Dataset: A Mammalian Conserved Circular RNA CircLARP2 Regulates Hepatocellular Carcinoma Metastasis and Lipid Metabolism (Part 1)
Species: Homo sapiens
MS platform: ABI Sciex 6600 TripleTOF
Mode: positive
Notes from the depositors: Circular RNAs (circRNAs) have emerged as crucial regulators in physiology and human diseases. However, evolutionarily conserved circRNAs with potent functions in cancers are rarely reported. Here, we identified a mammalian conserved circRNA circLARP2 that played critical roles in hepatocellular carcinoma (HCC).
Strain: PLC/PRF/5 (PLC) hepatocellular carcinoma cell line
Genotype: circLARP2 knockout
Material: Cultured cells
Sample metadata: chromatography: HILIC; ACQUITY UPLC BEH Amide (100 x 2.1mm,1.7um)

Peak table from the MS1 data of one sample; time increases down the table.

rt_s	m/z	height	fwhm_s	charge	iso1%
362	296.065	7.2e3	5	-	-
362	204.123	4.4e3	13	-	-
362	149.024	3.3e3	13	-	-
362	329.180	3.2e3	4	-	-
362	813.035	3.1e3	8	3	110
363	188.034	1.2e4	10	1	8
363	166.053	6.9e3	11	1	10
363	243.133	2.7e3	5	-	-
363	210.017	2.4e3	10	-	-
364	232.170	1.3e4	43	-	-
364	446.267	3.6e3	6	1	30
364	397.162	2.9e3	13	1	25
364	128.952	3.7e3	14	-	-
365	130.048	7.6e3	9	-	-
365	83.910	7.4e3	168	-	-
366	247.126	2.7e3	9	-	-
366	191.041	2.5e3	5	-	-
366	179.038	2.5e3	5	-	-
366	60.080	4.7e3	6	-	-
366	109.026	2.8e3	5	-	-
367	145.670	6.3e3	6	-	-
367	147.076	3.3e3	10	-	-
368	150.013	5.4e3	5	-	-
368	169.057	3.5e3	9	-	-
368	291.053	3.4e3	6	-	-
368	416.162	3.4e3	5	-	-
368	432.136	3.2e3	5	-	-
368	122.070	2.7e3	9	-	-
368	106.050	7.2e3	7	-	-
368	204.007	2.7e3	4	-	-
368	277.037	2.6e3	4	-	-
368	357.177	2.6e3	5	-	-
368	442.179	2.3e3	4	-	-
369	381.080	1.8e4	4	-	-
369	188.175	8.3e3	32	-	-
369	247.164	5.9e3	7	1	13
369	385.219	4.5e3	4	-	-
369	120.101	3.0e3	16	-	-
369	260.195	2.5e3	4	-	-
370	124.086	1.8e4	5	1	7
